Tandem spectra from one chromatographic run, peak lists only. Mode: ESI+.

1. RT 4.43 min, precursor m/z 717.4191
[229.153, 3694] | [246.086, 3723] | [358.214, 2496] | [359.172, 9097] | [360.177, 3914] | [440.286, 2524] | [458.242, 3386] | [459.251, 3518] | [471.300, 7051] | [472.258, 10000] | [473.268, 3665] | [570.369, 2379] | [571.332, 9795] | [572.322, 6611] | [600.348, 5576] | [603.360, 2379] | [622.366, 2744] | [717.422, 7388].

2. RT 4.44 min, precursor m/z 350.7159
[84.044, 2057] | [86.093, 1685] | [87.098, 738] | [101.067, 810] | [110.072, 1353] | [131.123, 1554] | [183.122, 928] | [184.087, 738] | [196.145, 1045] | [197.128, 895] | [201.124, 10000] | [202.125, 1973] | [228.959, 784] | [229.118, 6558] | [286.795, 692] | [307.174, 842] | [310.215, 718] | [342.209, 686].

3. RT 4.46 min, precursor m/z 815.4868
[200.140, 7026] | [228.134, 10000] | [231.093, 2529] | [326.171, 1951] | [341.217, 8384] | [344.187, 5464] | [424.250, 2363] | [438.260, 1744] | [442.260, 3157] | [457.268, 3157] | [475.280, 1935] | [553.297, 7417] | [554.286, 3354] | [571.307, 8438] | [572.302, 2284] | [684.394, 5210] | [685.384, 1935] | [815.484, 5044].

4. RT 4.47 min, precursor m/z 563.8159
[86.095, 7925] | [120.079, 5293] | [159.087, 7432] | [166.061, 4612] | [197.127, 7583] | [215.144, 4583] | [225.122, 6968] | [312.159, 10000] | [351.692, 5293] | [379.228, 9473] | [384.223, 5293] | [397.244, 5386] | [401.226, 8608] | [405.043, 4458] | [407.228, 5605] | [483.310, 4333] | [499.222, 5571] | [560.773, 4490].

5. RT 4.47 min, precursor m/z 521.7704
[120.079, 10000] | [166.081, 1730] | [169.134, 995] | [172.115, 1658] | [213.086, 1174] | [217.134, 2732] | [227.107, 977] | [245.129, 2473] | [263.137, 3486] | [267.140, 1147] | [279.130, 1102] | [340.161, 1030] | [343.129, 986] | [378.204, 1013] | [396.200, 968] | [436.747, 1111] | [490.774, 1461] | [512.762, 2043].

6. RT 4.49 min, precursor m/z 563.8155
[86.095, 10000] | [103.051, 3811] | [129.104, 3662] | [132.103, 3052] | [159.090, 2527] | [173.127, 6904] | [186.092, 2883] | [203.143, 2463] | [217.133, 3369] | [255.169, 2484] | [293.161, 5664] | [370.888, 2610] | [407.227, 3494] | [429.267, 3621] | [447.229, 2527] | [493.254, 2546] | [517.676, 2673] | [521.263, 2988].

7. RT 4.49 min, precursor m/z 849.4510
[373.130, 2896] | [574.287, 10000] | [604.057, 3769] | [711.395, 2947] | [727.389, 2768] | [757.383, 2743] | [767.415, 3128] | [784.361, 2846] | [792.834, 3025] | [808.012, 3921] | [808.998, 2871] | [817.434, 2717] | [817.491, 3537] | [818.281, 2974] | [846.431, 3409] | [846.958, 3128] | [847.492, 3204] | [847.916, 2820].

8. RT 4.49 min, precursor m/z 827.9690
[189.127, 3014] | [229.150, 4613] | [323.172, 4873] | [389.180, 3347] | [430.243, 3439] | [475.254, 2722] | [500.268, 7259] | [714.875, 5203] | [729.384, 3198] | [756.366, 2814] | [762.418, 3934] | [762.920, 8585] | [799.425, 3125] | [819.460, 2868] | [823.900, 4781] | [825.424, 2960] | [826.398, 2703] | [827.962, 10000].

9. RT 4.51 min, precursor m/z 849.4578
[229.157, 1769] | [356.216, 1118] | [375.150, 1128] | [552.327, 1544] | [574.289, 2725] | [657.302, 1118] | [687.421, 1260] | [768.717, 1199] | [769.635, 1271] | [770.400, 1209] | [780.652, 1494] | [807.985, 1372] | [816.510, 1158] | [826.643, 1179] | [846.930, 1595] | [847.367, 1748] | [847.445, 1199] | [849.466, 10000].

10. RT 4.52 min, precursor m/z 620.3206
[120.083, 2142] | [207.111, 10000] | [214.116, 2712] | [227.173, 2319] | [235.104, 4688] | [236.113, 2227] | [247.113, 1731] | [265.149, 1198] | [302.146, 1188] | [334.170, 1534] | [357.178, 1226] | [376.180, 1375] | [417.255, 1384] | [509.608, 1198] | [554.774, 1721] | [564.315, 3472] | [583.328, 1244] | [597.503, 1338].

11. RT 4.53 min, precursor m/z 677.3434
[120.082, 6509] | [157.063, 1976] | [174.085, 2822] | [184.072, 2267] | [202.081, 6826] | [263.144, 1752] | [331.141, 3467] | [349.153, 7095] | [350.152, 1918] | [417.243, 2184] | [448.219, 3438] | [564.315, 5356] | [565.315, 2502] | [612.294, 1586] | [668.340, 2213] | [669.343, 1881] | [675.302, 2166] | [677.341, 10000].

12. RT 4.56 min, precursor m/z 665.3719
[120.082, 2185] | [136.073, 1619] | [173.129, 10000] | [174.132, 1250] | [201.122, 4316] | [203.069, 1178] | [415.216, 1304] | [428.277, 2913] | [443.254, 1340] | [444.262, 1223] | [457.735, 1178] | [518.577, 1178] | [531.901, 1187] | [560.352, 1214] | [588.793, 1825] | [591.359, 1268] | [623.911, 1285] | [647.838, 1583].

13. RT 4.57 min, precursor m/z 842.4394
[166.082, 948] | [229.152, 831] | [276.131, 3479] | [279.176, 726] | [389.220, 1547] | [477.248, 564] | [536.284, 781] | [559.291, 606] | [576.314, 759] | [577.310, 729] | [703.360, 817] | [703.864, 994] | [704.870, 526] | [759.900, 1541] | [760.407, 1237] | [760.899, 1072] | [840.452, 862] | [842.438, 10000].

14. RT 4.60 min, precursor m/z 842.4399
[229.153, 877] | [276.131, 1040] | [279.170, 935] | [389.219, 844] | [390.234, 1189] | [557.306, 766] | [576.306, 773] | [652.858, 786] | [689.369, 1143] | [705.365, 1533] | [723.403, 825] | [759.898, 2793] | [760.400, 1150] | [760.918, 941] | [838.961, 766] | [840.091, 779] | [840.441, 1091] | [842.436, 10000].

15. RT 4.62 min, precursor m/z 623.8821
[86.097, 875] | [136.073, 1049] | [181.098, 1093] | [185.163, 3799] | [187.145, 4543] | [213.163, 1204] | [215.140, 1893] | [216.142, 1043] | [228.140, 906] | [243.137, 1216] | [247.109, 10000] | [295.148, 1192] | [302.169, 850] | [395.203, 962] | [431.720, 838] | [487.267, 1503] | [621.366, 1304] | [622.030, 8882].

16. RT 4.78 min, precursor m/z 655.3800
[212.102, 3289] | [229.153, 1991] | [231.171, 2585] | [246.091, 5996] | [298.174, 2532] | [325.187, 2524] | [359.176, 7744] | [360.178, 3975] | [442.265, 10000] | [443.271, 2456] | [458.245, 4050] | [472.256, 4836] | [492.242, 2075] | [509.262, 2029] | [543.337, 1899] | [555.295, 2167] | [571.328, 8794] | [622.355, 3052].

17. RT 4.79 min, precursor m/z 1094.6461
[229.154, 2349] | [439.287, 1414] | [496.308, 3494] | [497.318, 1136] | [599.350, 791] | [666.415, 1355] | [716.327, 766] | [745.313, 808] | [772.871, 1094] | [786.154, 825] | [795.307, 766] | [848.500, 1246] | [866.486, 892] | [884.715, 1061] | [982.557, 775] | [1018.379, 892] | [1092.536, 757] | [1094.653, 10000].

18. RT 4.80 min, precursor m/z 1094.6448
[81.032, 447] | [227.179, 515] | [229.152, 1338] | [428.250, 536] | [496.310, 1520] | [496.375, 405] | [519.614, 468] | [599.339, 464] | [638.361, 460] | [657.668, 405] | [666.407, 785] | [695.232, 431] | [839.541, 435] | [848.490, 426] | [866.497, 2246] | [927.079, 405] | [1091.574, 523] | [1094.643, 10000].

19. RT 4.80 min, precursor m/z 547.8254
[118.083, 834] | [175.092, 1011] | [183.146, 2103] | [185.162, 775] | [201.122, 1225] | [213.217, 782] | [229.154, 10000] | [230.153, 1602] | [309.195, 886] | [414.300, 782] | [421.222, 945] | [438.916, 775] | [468.239, 915] | [486.252, 864] | [496.307, 2177] | [505.273, 886] | [515.181, 1100] | [525.289, 1225].

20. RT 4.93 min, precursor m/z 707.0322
[104.051, 608] | [184.074, 1425] | [227.176, 781] | [229.154, 10000] | [230.155, 580] | [243.132, 1721] | [243.179, 533] | [246.107, 564] | [261.147, 935] | [317.154, 612] | [345.162, 853] | [373.172, 612] | [373.201, 580] | [521.798, 576] | [557.343, 529] | [618.341, 868] | [703.634, 584] | [703.696, 592].

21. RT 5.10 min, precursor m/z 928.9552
[81.033, 1238] | [159.088, 968] | [229.155, 1051] | [333.172, 1030] | [345.195, 1134] | [504.226, 1197] | [699.325, 1197] | [707.311, 1082] | [733.381, 1020] | [734.303, 1072] | [784.382, 1041] | [850.877, 1144] | [865.399, 1707] | [867.177, 999] | [901.970, 1394] | [906.476, 1499] | [926.497, 1270] | [928.953, 10000].

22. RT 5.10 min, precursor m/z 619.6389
[86.097, 7271] | [130.053, 7939] | [159.073, 6182] | [230.085, 5820] | [235.134, 5454] | [300.200, 6060] | [340.168, 7817] | [371.074, 5757] | [436.173, 6665] | [528.296, 6182] | [534.932, 6240] | [555.940, 5518] | [564.316, 10000] | [585.355, 6123] | [588.296, 6787] | [608.658, 7393] | [608.778, 6909] | [609.454, 5698].

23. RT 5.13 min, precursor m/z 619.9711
[136.073, 5952] | [166.088, 8525] | [181.121, 7852] | [203.117, 5215] | [237.139, 5459] | [260.129, 7178] | [277.125, 5400] | [341.072, 5337] | [488.452, 5703] | [527.102, 6011] | [529.937, 5645] | [532.830, 5400] | [540.010, 10000] | [579.788, 6011] | [582.670, 5400] | [587.703, 5215] | [597.294, 5278] | [599.670, 5830].

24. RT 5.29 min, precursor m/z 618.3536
[88.039, 4863] | [129.101, 5986] | [185.167, 3018] | [213.153, 6885] | [214.168, 2917] | [231.169, 10000] | [234.124, 3066] | [258.107, 3491] | [262.125, 3242] | [262.175, 3218] | [286.124, 3191] | [405.191, 3066] | [447.226, 3442] | [503.266, 9126] | [503.775, 3840] | [519.214, 4739] | [520.232, 4839] | [564.280, 3491].

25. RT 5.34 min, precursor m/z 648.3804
[129.101, 2329] | [136.077, 1053] | [217.136, 4731] | [229.155, 10000] | [245.131, 1185] | [340.264, 1021] | [383.226, 1926] | [442.263, 1202] | [467.260, 1646] | [485.282, 1218] | [495.895, 1053] | [510.251, 1333] | [511.775, 1605] | [528.355, 1053] | [542.966, 1094] | [586.637, 1029] | [623.314, 1021] | [632.064, 1078].

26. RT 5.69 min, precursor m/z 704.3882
[84.051, 563] | [136.074, 861] | [157.135, 735] | [184.073, 10000] | [245.128, 731] | [330.189, 579] | [382.272, 543] | [459.255, 725] | [525.281, 553] | [540.376, 574] | [570.904, 563] | [637.349, 824] | [643.541, 641] | [666.054, 657] | [696.109, 662] | [699.979, 563] | [701.377, 767] | [704.386, 1909].

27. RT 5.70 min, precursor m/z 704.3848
[159.096, 701] | [162.085, 751] | [171.118, 868] | [175.120, 590] | [184.073, 10000] | [185.073, 1431] | [217.138, 1520] | [256.101, 662] | [297.184, 595] | [346.175, 573] | [389.177, 568] | [521.429, 568] | [557.242, 640] | [599.227, 607] | [645.557, 891] | [664.860, 818] | [702.587, 679] | [704.382, 2510].

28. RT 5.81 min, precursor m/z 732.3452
[86.098, 1796] | [104.052, 4731] | [227.172, 1600] | [269.114, 3044] | [320.115, 1718] | [342.206, 2139] | [425.215, 2053] | [482.704, 1632] | [512.247, 8374] | [548.229, 2076] | [604.275, 1780] | [604.768, 1569] | [605.285, 2201] | [605.347, 1451] | [659.315, 10000] | [660.313, 1842] | [661.320, 4480] | [732.341, 1569].

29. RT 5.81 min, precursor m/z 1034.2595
[217.116, 10000] | [218.123, 1931] | [243.119, 752] | [330.206, 2290] | [337.108, 778] | [485.280, 795] | [502.254, 812] | [544.339, 675] | [629.586, 778] | [653.419, 1589] | [708.879, 726] | [781.524, 812] | [788.541, 667] | [836.532, 1094] | [839.532, 948] | [893.546, 667] | [1020.545, 675] | [1027.996, 641].

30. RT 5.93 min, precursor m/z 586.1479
[86.098, 3916] | [93.044, 3405] | [116.919, 3737] | [120.079, 5122] | [173.122, 4760] | [175.120, 3164] | [187.090, 3855] | [235.147, 3737] | [417.257, 3254] | [488.934, 3676] | [535.807, 3676] | [549.304, 4279] | [558.005, 3164] | [575.571, 10000] | [576.085, 3254] | [576.331, 3374] | [583.114, 3615] | [583.526, 4038].

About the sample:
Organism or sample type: Homo sapiens
Acquired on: maXis
Study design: Longitudinal sputum samples from six adults with cystic fibrosis were collected over about a year through stable periods, exacerbations and antibiotic treatment. The study examines how the microbiome and metabolome change over time and across disease states.
Sample: material: sputum; method: Bruker maXis Impact II, C18 reversed-phase LC-MS/MS; clinical group: cystic fibrosis; extract: ethyl acetate and methanol
Title: Longitudinal CF Sputum Samples
Keywords: Cystic Fibrosis
Repository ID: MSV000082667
